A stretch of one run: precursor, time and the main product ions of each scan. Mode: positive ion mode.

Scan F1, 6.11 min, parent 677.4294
82.9491:7 178.9655:7 256.0546:9 263.1619:6 299.1162:9 325.0125:7 359.2179:6 361.2357:44 362.2475:8 362.4173:8 438.2003:6 457.3591:6 465.3708:7 477.3062:7 537.0193:6 617.4093:12 628.1252:6 633.4011:11 634.4000:11 635.4177:9 636.2937:7 639.4501:9 641.4720:100 642.4764:50 643.4291:8 643.4826:8 656.1686:8 675.3752:10

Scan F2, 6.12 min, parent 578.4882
97.1003:40 125.0906:25 125.1293:24 137.1294:31 171.1048:22 189.1094:24 335.2547:26 391.3530:26 403.3609:38 405.3716:41 435.3474:44 436.3438:32 449.3621:62 515.4889:26 523.4560:56 541.4627:23 542.4717:58 543.4753:32 544.4708:23 545.4744:24 559.4653:100 560.4654:30 561.4829:68 562.4969:59 575.4648:43 575.5085:26 576.4727:30 578.4832:30

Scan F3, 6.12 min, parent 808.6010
184.0734:100 185.0769:8 603.5291:5 625.5270:9 626.5320:5 641.4659:7 663.4594:5 749.5126:15 750.5063:4

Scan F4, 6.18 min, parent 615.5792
83.0827:5 127.0677:6 168.1869:8 185.0100:6 187.9972:6 199.1687:6 213.1063:6 267.9590:5 280.0855:5 281.2553:5 303.2271:6 313.1758:8 335.1440:5 337.1631:5 339.2515:100 340.2588:8 344.7679:5 452.8552:5 457.2250:6 506.3653:7 541.5122:5 577.4215:5 577.4490:5 597.1492:5 603.4444:6 613.4326:5 613.4791:8 615.5774:25

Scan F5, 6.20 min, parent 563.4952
82.9382:5 123.0809:6 151.1463:5 153.0902:5 216.9234:5 223.9612:6 232.1766:6 268.8441:5 271.9842:6 282.2730:8 283.2788:11 319.2611:5 321.2743:7 337.2390:5 347.2988:5 419.3977:6 449.3715:5 459.3827:5 471.3717:5 515.4780:8 517.4908:5 543.4763:14 545.4973:8 547.4775:5 560.4600:5 560.5212:100 561.4008:7 561.5219:52

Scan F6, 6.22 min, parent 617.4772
210.9178:10 247.9342:9 248.9196:7 292.0624:6 319.2203:9 329.9595:6 331.9541:8 337.1773:6 337.2345:28 339.2495:78 340.2525:14 341.2026:6 343.2201:11 351.9573:6 393.9655:6 413.9734:12 435.9721:6 475.9889:13 477.9887:12 540.0183:18 552.2134:7 558.0181:12 572.4854:6 614.4062:6 615.4012:7 615.4655:9 615.5841:60 617.4744:100

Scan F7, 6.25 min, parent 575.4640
119.0881:13 125.0582:15 125.0961:13 137.1260:13 155.1034:12 173.1165:13 251.1273:12 264.8536:15 275.1984:19 279.2327:21 281.1887:12 285.2132:13 290.8275:13 293.2163:25 299.2782:15 301.2119:16 319.2245:18 379.2855:12 397.3084:12 433.2944:13 437.1862:12 494.2616:15 497.4674:12 542.5497:16 561.4846:29 573.4345:45 573.5012:96 575.4636:100

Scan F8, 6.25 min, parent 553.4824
80.9504:5 95.0863:4 98.9203:5 109.0954:4 135.1165:4 141.1288:5 299.0038:5 410.7478:4 473.3464:5 481.2358:6 485.7219:5 487.4539:5 489.4610:19 490.4630:5 499.4383:4 517.4619:9 518.4608:8 518.4981:5 533.4936:5 535.4162:5 535.4877:8 536.4723:5 550.6293:100 551.3679:5 551.5483:6 551.6359:35

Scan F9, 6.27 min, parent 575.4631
149.1302:5 185.1295:5 238.9040:6 239.1743:6 240.9690:6 253.2561:5 261.2520:5 280.9088:6 281.2357:7 301.2191:5 307.9966:5 337.2464:5 342.7733:6 363.2899:5 471.4166:5 490.9749:7 519.0146:5 523.4333:5 535.3384:5 541.4742:7 543.4228:6 543.4830:7 552.0148:5 559.4583:6 561.4904:10 573.4433:16 573.4941:16 575.4631:100

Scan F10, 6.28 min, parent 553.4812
141.1263:5 188.9375:5 263.0258:5 434.3789:4 489.4792:4 490.4878:8 491.4762:6 517.4556:20 533.5046:5 535.4750:7 546.4240:4 550.6317:100 551.6337:65

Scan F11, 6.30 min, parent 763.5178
101.0715:25 102.0734:5 184.0724:100 200.9540:4 239.9778:5 247.1493:5 416.9852:4 594.4855:4 599.4737:5 603.5051:5 621.4474:5 625.4064:4 625.5238:4 645.4514:16 647.4590:5 647.5557:8 647.5916:5 664.3243:8 744.4522:6 759.5613:7 760.5847:37 761.5874:11

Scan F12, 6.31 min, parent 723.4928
495.2636:5 552.3373:4 607.3998:6 663.4501:13 685.4354:100 686.4347:27

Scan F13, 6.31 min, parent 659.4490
116.9910:10 148.0573:9 176.1527:14 216.9251:11 291.1349:12 327.0728:11 334.7683:10 341.1946:10 343.2188:9 419.2400:10 439.2030:29 442.7959:10 495.2630:71 496.2675:22 531.2702:9 551.3318:52 552.3350:56 598.4047:9 607.3976:66 608.3889:20 621.4506:16 623.4618:100 624.4666:22 625.4122:14 625.4603:12 625.4960:22 627.4886:11 657.4236:10

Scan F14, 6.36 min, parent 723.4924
551.3220:8 607.3904:6 663.4579:14 664.4657:7 665.4620:5 685.4367:100 686.4387:29

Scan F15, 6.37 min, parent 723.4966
495.2628:5 551.3252:5 607.3869:9 608.3932:5 663.4547:16 664.4641:6 685.4357:100 686.4367:38

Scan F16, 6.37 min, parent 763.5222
101.0697:48 125.0440:7 184.0720:100 184.8867:7 216.9156:8 227.0978:8 266.0739:8 296.2301:8 343.2189:7 359.8239:8 364.7974:7 417.9462:7 568.2871:8 588.5714:7 599.4634:12 601.4320:7 601.4796:7 619.4224:6 645.4343:9 647.5616:15 671.3305:8 707.5056:7 725.4938:7 746.3759:7 760.5284:18 760.5872:30 761.0784:9 761.5872:31

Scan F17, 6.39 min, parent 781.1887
116.1044:5 124.0912:4 184.0723:56 185.0735:3 224.0654:3 281.0420:5 299.0681:5 341.0116:3 355.0661:5 356.0683:5 357.0662:11 359.0370:4 371.1021:5 372.1008:6 373.0926:6 374.0961:6 429.0927:3 445.1205:5 446.1269:5 447.1302:4 453.7370:3 503.1084:5 504.1129:5 643.4371:3 663.4836:5 744.3788:4 779.5321:4 781.1871:100

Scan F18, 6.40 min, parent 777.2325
167.0545:36 184.0689:16 223.0607:30 225.0593:10 266.9977:12 267.9943:14 281.0462:16 287.0243:10 297.0820:15 299.0605:37 300.0641:10 301.0632:16 312.0834:9 355.0696:100 356.0724:21 357.0656:25 359.0246:29 371.0992:57 372.1038:40 373.0952:34 429.0902:9 430.0908:24 445.1184:39 447.1087:22 503.1084:9 519.1325:11 577.1322:10 684.2053:11

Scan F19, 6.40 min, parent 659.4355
80.9481:7 115.9615:9 184.8851:7 243.1096:8 250.1190:7 320.2759:9 327.0661:9 343.2168:22 344.7960:7 383.1548:10 440.1949:7 492.1115:8 495.2664:43 522.8371:9 551.3248:33 553.3193:7 607.3932:56 608.3908:14 612.1627:9 622.4439:19 623.3726:11 623.4625:100 624.4604:32 625.4666:11 626.5330:7 656.4383:8 656.6024:7 657.4910:7

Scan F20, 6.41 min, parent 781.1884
146.9802:5 184.0734:27 223.0609:6 225.0593:3 268.9963:3 281.0523:4 287.0099:3 299.0574:6 300.0592:5 301.0620:6 355.0753:12 356.0736:4 357.0698:6 359.0297:3 359.0677:3 371.1011:6 372.1085:6 373.0992:8 374.0906:4 375.1035:3 429.0819:3 431.0920:3 445.1197:5 446.1220:3 448.1180:3 599.5019:3 625.4279:3 781.1868:100

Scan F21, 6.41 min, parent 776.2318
184.0719:39 185.0811:9 207.0300:9 223.0621:30 281.0506:32 285.0056:16 297.0859:41 299.0650:27 355.0682:40 356.0685:26 357.0706:29 358.0717:14 359.0227:22 361.0169:15 371.1004:100 372.0966:31 373.0963:31 429.0902:24 430.0865:18 431.0938:15 445.1197:54 446.1270:20 503.1116:16 604.4900:11 695.1862:10 713.3299:10 742.2015:12 774.6147:10

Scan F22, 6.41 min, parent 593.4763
135.1184:6 142.9017:8 159.0794:7 171.1448:8 189.1113:13 190.9010:9 206.8918:19 207.1765:7 229.1635:8 230.2473:7 237.1083:11 239.2069:7 253.9136:10 255.9835:9 281.2423:10 310.3088:35 311.2893:7 317.2032:17 327.3422:19 340.2561:11 341.0370:7 343.2173:9 377.1523:8 540.4874:7 561.4647:8 588.4216:11 590.4929:8 593.4769:100

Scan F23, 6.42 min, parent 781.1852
184.0719:80 223.0624:14 225.0443:10 251.8943:4 277.1068:4 282.0512:4 299.0655:6 301.0578:7 355.0674:8 356.0783:8 357.0679:10 360.0299:8 371.1058:11 372.1062:13 373.0998:5 374.1006:4 411.7718:4 413.2821:4 430.0865:5 431.0893:5 432.1008:4 445.1190:8 446.1292:7 447.1158:10 448.1100:7 663.4681:4 779.2216:6 781.1947:100

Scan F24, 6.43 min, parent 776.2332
184.0727:26 223.0625:58 227.0539:18 281.0513:37 283.0481:20 298.0876:20 299.0625:28 301.0598:29 339.2726:15 341.0083:20 355.0695:100 356.0703:27 357.0675:22 359.0291:42 360.0265:18 371.1029:93 372.1044:41 373.1117:26 429.0929:52 430.0917:29 431.0866:18 445.1077:26 446.1096:18 454.4095:17 503.1076:17 519.1459:25 742.1897:16 774.6168:16

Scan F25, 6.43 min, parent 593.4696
80.9463:15 121.1022:11 123.0817:13 123.1211:16 132.9853:13 135.0728:11 157.1290:13 196.8641:24 239.0615:14 262.0917:11 266.9991:10 277.1438:12 279.2346:13 309.3220:13 310.2964:18 312.3308:17 317.2090:10 327.3344:10 339.2466:10 376.8194:10 405.3738:10 509.2489:11 518.1057:10 543.4692:10 561.3452:14 590.4028:11 591.2839:10 593.4737:100

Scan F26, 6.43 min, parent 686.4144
165.9217:44 191.8978:55 281.2622:56 292.8367:62 337.1645:67 339.8647:67 342.6581:44 342.7391:47 344.7485:62 384.7340:69 436.9121:55 532.1853:60 570.3384:60 606.2525:56 607.3763:45 611.3101:56 611.3773:49 623.4622:82 639.4485:58 645.4362:53 646.4374:65 647.4576:56 647.5702:45 649.4737:100 653.4307:49 670.7780:75 671.6118:64 683.9404:49

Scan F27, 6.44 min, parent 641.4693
80.9456:11 117.9574:13 156.1384:10 224.9814:8 249.2192:12 256.8188:8 284.3055:12 307.0088:9 307.2632:10 320.9341:10 339.1130:9 339.1609:9 341.2128:11 343.2206:12 361.2310:18 362.2284:8 384.0589:9 390.1070:10 443.0719:10 477.8900:11 481.0295:8 516.4866:11 553.3455:11 593.5912:8 620.6285:13 638.6055:8 639.6404:9 641.4704:100

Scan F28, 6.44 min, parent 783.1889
184.0737:100 185.0727:9 617.4785:4 781.1893:37

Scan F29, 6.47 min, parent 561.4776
127.1050:7 135.1229:9 142.0858:10 173.0226:11 190.9115:8 193.1043:7 243.2193:10 270.9035:7 286.8091:7 305.0807:7 305.2022:7 317.0633:10 327.3275:7 331.8499:8 337.1111:9 340.7758:7 345.9916:8 352.3043:8 362.3156:7 401.1860:9 462.1536:14 463.3854:13 515.7577:7 527.4639:8 543.4792:7 545.4830:6 559.4094:7 559.5174:100

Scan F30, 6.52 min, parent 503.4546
82.9442:11 140.8999:8 149.1292:12 216.8932:8 223.0506:9 300.9566:18 325.1814:11 332.9388:6 349.8480:6 375.4538:7 377.2167:12 388.8445:12 407.0082:5 421.9044:7 448.3332:10 465.2614:7 482.3354:9 503.4547:100

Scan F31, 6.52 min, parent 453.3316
111.1169:10 158.9701:8 164.9224:10 184.9486:6 187.0075:10 187.0352:100 188.0422:9 199.1676:9 200.8587:6 203.0999:8 206.0556:9 220.9051:10 226.9565:8 242.0066:6 284.7928:10 284.8189:17 320.1193:7 341.3136:9 377.3193:5 385.9663:9 436.3347:8 436.4144:17 440.0205:9 444.8335:6 450.3674:9 450.4660:7 451.0285:5 453.3336:73

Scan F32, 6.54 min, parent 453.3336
80.9486:11 136.9879:8 156.1397:4 168.1386:4 175.1427:5 186.9736:7 187.0366:66 190.9021:5 210.0835:4 218.9189:5 235.0741:5 260.8646:5 285.8347:6 300.8069:6 318.7878:5 324.1431:4 334.8103:6 338.0507:5 358.7681:5 374.2314:7 381.0345:6 396.1076:7 397.2355:5 426.7679:8 426.7943:7 450.2852:6 450.3568:10 453.3333:100

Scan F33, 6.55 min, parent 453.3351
82.9431:7 149.0240:5 187.0354:75 188.0410:4 206.0496:3 211.2026:5 227.0169:3 241.1774:4 254.8262:3 283.8451:3 287.0844:4 287.1549:4 287.9229:3 300.8170:4 315.1120:4 323.9694:4 351.1819:3 388.7539:4 393.1184:3 398.2205:5 409.3434:4 413.8697:4 416.8247:5 429.9039:4 436.4183:3 444.2768:4 450.2780:3 453.3356:100

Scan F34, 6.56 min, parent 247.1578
80.9517:5 123.0543:8 124.0865:100 125.0819:9 148.0886:9 170.1836:8 189.1117:5 205.8627:8 206.1384:12 235.8950:6 236.8943:4

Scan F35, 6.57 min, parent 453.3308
146.9082:5 159.9633:7 181.1204:4 183.9606:4 187.0383:55 187.0915:6 188.0409:9 188.9987:8 205.0532:6 216.9164:5 270.3133:5 272.9535:6 284.8210:4 293.2421:4 300.8003:4 340.8344:6 343.1466:4 345.4219:5 346.3937:6 368.3932:6 411.0363:5 415.9074:8 426.7869:5 434.2974:6 436.4023:8 450.2169:5 451.7379:6 453.3306:100

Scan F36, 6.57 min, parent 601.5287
147.0034:50 175.0364:39 196.8617:30 199.1655:29 206.8743:56 242.8415:29 254.9947:35 258.8876:48 278.8088:31 284.8123:37 295.2252:40 298.2542:36 303.2336:33 321.2404:100 326.8941:32 342.7649:56 351.1766:36 374.7966:29 415.2483:38 491.4535:33 536.4977:52 545.4796:55 573.9615:39 579.9016:30 581.4489:64 598.4471:71 599.3718:44 599.4600:63

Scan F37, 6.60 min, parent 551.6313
82.9448:11 93.0702:21 140.9008:10 169.0894:14 200.1784:22 222.1432:13 232.0554:10 236.0649:24 268.8098:18 268.9425:14 283.2851:7 316.0458:14 334.3698:16 340.9673:14 344.2255:7 350.2686:8 354.2676:11 421.2061:11 458.3927:13 489.4904:14 491.7894:12 494.3050:8 505.1925:15 533.2127:13 549.3798:14 549.5332:8 551.6306:100

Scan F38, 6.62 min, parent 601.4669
176.0733:33 187.9429:37 194.9896:28 197.9724:36 213.1159:33 244.9872:43 248.8508:23 266.8280:31 269.0012:23 284.2717:37 321.2369:57 328.9090:26 349.0771:29 370.1925:27 380.7671:48 433.8669:31 459.3385:30 475.8617:35 479.1521:28 485.3610:24 504.1630:27 545.0194:26 562.1710:23 581.4538:39 598.4578:82 599.3062:29 599.4705:100 599.5070:44

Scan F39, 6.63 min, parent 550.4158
80.9482:44 133.1016:38 134.0205:49 143.0793:33 147.1156:100 174.1405:32 206.9051:55 211.1510:34 240.0605:29 254.8256:40 256.8241:38 263.1028:32 265.1965:57 324.2948:44 325.1000:38 391.2992:41 431.0215:34 458.3575:57 463.3775:40 464.7618:38 466.3417:33 468.0627:40 472.8477:41 475.2798:40 484.8723:37 547.2637:46 548.0427:28 550.4125:55

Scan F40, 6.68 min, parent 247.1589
80.9476:24 109.0625:5 118.9699:5 124.0869:100 125.0893:9 148.0859:7 149.0900:7 157.0368:5 165.1125:6 181.9561:4 189.1139:7 194.8790:4 206.1403:6 222.8587:4 230.0727:6 234.8558:8

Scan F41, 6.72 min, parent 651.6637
79.0535:8 103.9810:9 217.0798:9 221.0766:7 223.0647:7 233.9075:8 252.2742:13 264.2665:100 265.2751:24 281.1370:9 282.2831:7 284.8178:7 295.0900:7 325.1641:7 330.2489:7 353.0826:8 429.8163:8 441.2433:7 448.7623:11 455.7090:7 485.0641:7 607.4768:7 614.6340:15 632.6376:62 633.6465:20 634.6497:11 648.3549:8 648.4772:8

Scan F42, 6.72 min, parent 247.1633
124.0863:100 125.0921:6 129.9419:4 163.9668:6 165.1166:7 201.9812:6 206.1443:15 206.8948:9 207.1405:7 212.8830:4 213.0101:7 230.1405:5 240.8723:5

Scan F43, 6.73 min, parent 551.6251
80.9465:8 94.0757:15 140.9014:9 149.0225:12 165.9315:10 184.1241:9 209.9042:12 231.1733:13 282.2748:12 284.8902:8 286.8091:9 298.3454:8 300.8037:9 338.8620:8 343.1437:8 344.2650:8 351.0036:11 352.7940:10 354.2611:9 355.2683:8 371.1062:10 427.2145:8 432.6645:8 481.2042:11 483.8325:9 488.2827:9 535.4088:8 551.6318:100

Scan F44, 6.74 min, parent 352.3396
75.0253:7 83.0849:10 87.0621:8 97.0988:8 107.9667:7 119.0877:8 127.0915:11 133.1038:26 139.1450:12 141.1075:8 146.1062:11 165.9244:10 172.0818:8 179.0664:9 204.9278:9 216.9257:11 217.0345:10 217.1943:9 227.9537:7 231.2188:7 271.2478:9 296.0973:9 327.3052:9 329.3241:100 330.3251:19 331.3302:8 347.3304:7 352.3418:50

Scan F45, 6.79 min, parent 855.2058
141.0704:10 147.0605:10 158.9625:11 167.0440:12 178.0868:12 239.1037:11 239.1286:10 239.9759:10 299.0599:15 302.0663:11 334.8388:10 355.0665:44 356.0619:15 357.0648:20 359.0267:16 371.1015:16 372.1097:23 373.1138:12 431.1017:11 446.1227:12 448.7198:14 518.6929:10 529.8277:10 578.1204:10 579.1329:9 696.3353:12 822.4640:11 855.2074:100

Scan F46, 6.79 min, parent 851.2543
175.0346:10 223.0657:13 224.0626:9 225.0620:14 267.0024:18 281.0526:37 285.0103:19 297.0958:11 299.0605:14 300.7916:11 341.0119:15 355.0706:100 356.0709:21 357.0572:25 359.0287:25 360.0370:12 371.1025:68 372.1002:27 373.0968:22 373.2402:9 429.0775:10 430.0984:9 445.1220:31 446.0764:12 447.1271:14 448.1191:12 686.4846:10 848.5319:10

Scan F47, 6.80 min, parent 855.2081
107.0074:4 157.1459:3 176.2173:4 223.0623:9 240.0916:4 269.9905:5 283.0493:7 297.0804:5 299.0591:5 300.0504:3 302.0583:6 341.0169:4 342.0133:5 355.0707:19 356.0728:6 357.0685:10 359.0298:4 371.1018:22 372.1020:9 373.0964:16 374.1036:4 431.0832:7 445.1201:7 446.1253:4 449.1230:4 577.1228:5 579.1217:5 855.2094:100

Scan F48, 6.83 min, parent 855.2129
90.9772:10 140.0699:6 168.9197:7 196.8645:6 208.8905:8 223.0641:9 281.0524:14 288.8466:8 299.0785:13 300.0683:7 316.8651:8 355.0740:22 357.0673:10 371.0983:15 372.1023:21 373.0991:24 374.1013:8 410.8077:6 427.8442:6 430.0852:10 446.1309:16 447.1248:11 505.0769:6 521.1327:9 617.6442:8 691.3162:6 852.2647:7 855.2075:100

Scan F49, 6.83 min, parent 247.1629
80.9460:6 83.0584:5 124.0855:100 125.0890:13 136.9691:5 148.0867:7 165.1166:5 166.1129:4 189.1079:8 204.8469:6 205.1101:6 230.1367:4 247.1659:23

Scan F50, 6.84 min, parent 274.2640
157.0307:100 234.8925:66 256.2562:44

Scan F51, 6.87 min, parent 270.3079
132.9783:100 186.2241:46 201.1169:73 229.1055:66

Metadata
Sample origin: Homo sapiens
MS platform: maXis
Preparation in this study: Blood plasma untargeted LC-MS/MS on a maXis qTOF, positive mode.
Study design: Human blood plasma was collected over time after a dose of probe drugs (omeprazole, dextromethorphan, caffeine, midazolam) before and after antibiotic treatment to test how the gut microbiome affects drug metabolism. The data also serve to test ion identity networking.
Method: LC-MS/MS positive mode maXis
Time: 030 min after dosing
Treatment: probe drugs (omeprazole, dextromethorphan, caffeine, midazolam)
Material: blood plasma
Clinical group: after antibiotics
Study: INN - Drug Metabolism Blood
Keywords: blood, human, mass spectrometry, metabolomics, untargeted, drug metabolism
Repository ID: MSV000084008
